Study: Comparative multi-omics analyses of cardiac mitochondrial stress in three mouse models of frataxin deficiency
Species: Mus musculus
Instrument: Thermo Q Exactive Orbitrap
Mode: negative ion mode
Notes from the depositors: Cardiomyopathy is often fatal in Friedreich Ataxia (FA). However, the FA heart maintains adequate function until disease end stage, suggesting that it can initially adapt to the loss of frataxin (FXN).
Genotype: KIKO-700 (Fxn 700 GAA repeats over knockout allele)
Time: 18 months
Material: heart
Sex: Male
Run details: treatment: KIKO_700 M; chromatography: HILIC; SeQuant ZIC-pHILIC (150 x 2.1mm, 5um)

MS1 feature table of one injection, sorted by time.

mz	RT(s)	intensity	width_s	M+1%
312.894	877	1.7e4	17	-
154.919	877	1.6e4	19	-
354.061	877	1.6e4	26	-
114.030	877	1.5e4	199	-
197.885	877	1.4e4	13	-
137.044	877	1.2e4	7	-
181.938	879	1.6e4	23	-
216.918	880	1.2e5	23	-
200.945	880	6.8e4	21	-
131.082	880	5.7e4	22	-
118.942	880	4.9e4	20	-
160.025	880	4.2e4	23	-
380.543	880	3.5e4	13	-
169.050	880	2.3e4	257	-
161.009	880	1.8e4	15	-
172.025	880	1.4e4	35	-
103.004	881	1.1e5	27	-
238.901	881	4.2e4	24	-
314.896	881	3.2e4	24	-
477.946	881	2.5e4	16	-
233.013	881	1.9e4	19	-
119.030	881	1.8e4	249	-
195.041	881	1.3e4	75	-
127.998	881	1.3e4	53	-
254.982	883	4.9e4	22	-
134.018	883	4.1e4	28	-
687.106	883	2.2e4	14	-
230.997	883	2.1e4	14	-
282.948	883	1.8e4	20	-
168.041	883	1.2e4	8	-
159.114	884	6.6e4	23	-
343.050	884	3.9e4	16	-
274.872	884	2.2e4	8	-
158.950	884	2.1e4	65	-
116.983	885	4.9e4	48	-
200.961	887	3.1e4	59	-
170.997	887	2.1e4	26	-
325.071	887	2.0e4	11	-
276.940	887	1.7e4	7	-
135.056	887	1.6e4	251	-
128.072	887	1.3e4	51	-
272.883	888	3.2e4	15	-
174.947	891	3.8e4	62	-
150.001	891	3.2e4	11	-
314.905	892	2.8e4	31	-
115.023	892	1.6e4	172	-
235.953	892	1.3e4	7	-
176.936	893	4.6e4	39	-
254.959	893	3.4e4	66	-
336.887	893	2.1e4	77	-
260.964	893	1.5e4	96	-
193.062	893	1.4e4	42	-
143.054	893	1.4e4	100	-
216.928	895	9.9e4	84	-
135.031	895	7.0e4	30	-
298.931	895	4.1e4	58	-
135.020	895	2.7e4	197	-
312.903	895	1.5e4	15	-
156.925	895	1.2e4	31	-
177.032	896	2.9e4	294	-
171.030	896	1.8e4	206	-
132.057	896	1.5e4	31	-
97.041	896	1.2e4	45	-
99.028	896	1.2e4	23	-
114.936	898	4.0e4	16	-
150.001	898	3.0e4	20	-
117.015	898	1.5e4	24	-
365.031	898	1.2e4	54	-
98.967	899	3.6e4	184	-
191.010	899	3.3e4	8	-
118.005	899	1.5e4	49	-
168.041	899	1.4e4	68	-
358.054	900	1.9e4	23	-
169.025	900	1.8e4	295	-
182.009	900	1.7e4	118	-
156.998	900	1.4e4	13	-
208.054	900	1.3e4	40	-
293.997	902	1.7e4	28	-
110.044	902	1.5e4	62	-
342.143	902	1.3e4	17	-
372.970	902	1.3e4	19	-
173.118	902	1.3e4	66	-
332.960	903	2.0e4	17	-
184.938	903	1.4e4	89	-
154.026	904	3.7e4	177	-
203.046	904	1.3e4	15	-
145.025	904	1.2e4	20	-
100.012	906	1.3e4	72	-
294.993	907	6.8e4	26	-
230.151	907	4.0e4	23	-
310.978	907	2.9e4	23	-
273.010	907	2.9e4	22	-
295.004	907	2.1e4	20	-
238.981	907	1.9e4	91	-
216.087	907	1.5e4	66	-
256.236	907	1.3e4	54	-
288.988	907	1.2e4	11	-
304.188	908	9.1e4	23	18
213.002	908	3.2e4	19	-
183.066	908	1.4e4	14	-
157.014	908	1.3e4	22	-
292.915	908	1.2e4	23	-
175.025	910	8.9e4	16	-
191.011	910	3.7e4	26	-
191.013	910	3.6e4	8	-
191.029	910	3.4e4	24	-
152.072	910	1.5e4	174	-
117.024	910	1.5e4	23	-
117.016	910	1.4e4	22	-
183.041	910	1.2e4	54	-
100.986	910	1.2e4	45	-
304.061	911	7.9e4	17	-
128.030	912	2.2e4	91	-
181.947	912	1.8e4	137	-
203.023	914	3.5e4	272	-
168.066	914	2.2e4	294	-
127.076	914	1.4e4	23	-
189.040	914	1.3e4	54	-
192.991	914	1.2e4	23	-
175.040	915	1.3e4	30	-
154.023	915	1.2e4	11	-
422.087	918	1.1e5	16	15
119.039	918	2.0e4	251	-
114.936	919	4.3e4	16	-
128.038	919	4.1e4	11	-
150.001	919	2.9e4	15	-
582.026	919	2.1e4	15	-
444.069	919	2.0e4	15	-
604.008	919	1.6e4	12	-
276.109	919	1.4e4	34	-
135.031	920	6.8e4	25	-
163.040	920	4.3e4	412	-
206.046	920	1.4e4	162	-
560.043	920	1.3e4	14	-
484.048	923	7.6e4	18	22
358.943	923	1.4e4	56	-
506.030	923	1.4e4	12	-
125.900	923	1.2e4	22	-
243.062	925	1.6e4	115	-
186.041	925	1.3e4	37	-
154.965	926	9.2e4	22	-
132.868	927	2.2e4	25	-
142.996	927	1.3e4	93	-
175.040	929	1.3e4	20	-
320.913	929	1.2e4	8	-
200.056	929	1.2e4	14	-
323.146	930	2.7e4	18	-
131.054	930	1.5e4	222	-
150.001	931	2.9e4	31	-
141.023	931	1.3e4	8	-
276.941	933	2.2e4	68	-
128.031	934	2.1e4	25	-
89.002	934	1.6e4	23	-
141.011	934	1.3e4	94	-
117.015	936	1.3e4	34	-
201.113	937	1.2e4	23	-
153.056	938	1.7e4	211	-
89.027	941	3.1e4	102	-
127.076	941	1.4e4	49	-
117.024	941	1.3e4	15	-
132.946	941	1.3e4	18	-
135.031	942	5.8e4	8	-
237.124	942	3.4e4	238	-
338.988	942	1.2e4	24	-
385.016	944	1.8e4	24	-
170.997	945	1.6e4	38	-
163.061	945	1.6e4	175	-
136.991	945	1.4e4	137	-
287.110	945	1.4e4	16	-
265.057	946	6.1e4	24	-
208.934	946	3.8e4	54	-
203.057	946	3.2e4	27	-
347.060	946	2.6e4	28	-
137.987	946	1.9e4	73	-
313.186	946	1.9e4	20	-
303.088	946	1.6e4	18	-
385.091	946	1.5e4	13	-
227.101	948	8.8e4	27	-
154.928	948	4.2e4	168	-
155.010	948	1.7e4	256	-
114.936	949	4.4e4	125	-
230.076	949	2.1e4	23	-
242.873	949	1.4e4	28	-
240.871	950	3.2e4	31	-
239.140	950	2.1e4	251	-
96.987	950	1.9e4	178	-
309.104	950	1.4e4	19	-
234.872	952	2.2e4	30	-
237.871	952	2.2e4	30	-
579.027	953	3.9e4	18	-
289.010	953	2.2e4	16	-
162.893	953	1.7e4	32	-
239.871	953	1.5e4	22	-
236.870	953	1.3e4	24	-
160.893	953	1.2e4	18	-
135.031	954	5.0e4	24	-
168.005	954	2.1e4	140	-
136.015	954	1.4e4	141	-
238.870	956	2.3e4	34	-
123.028	959	2.5e4	235	-
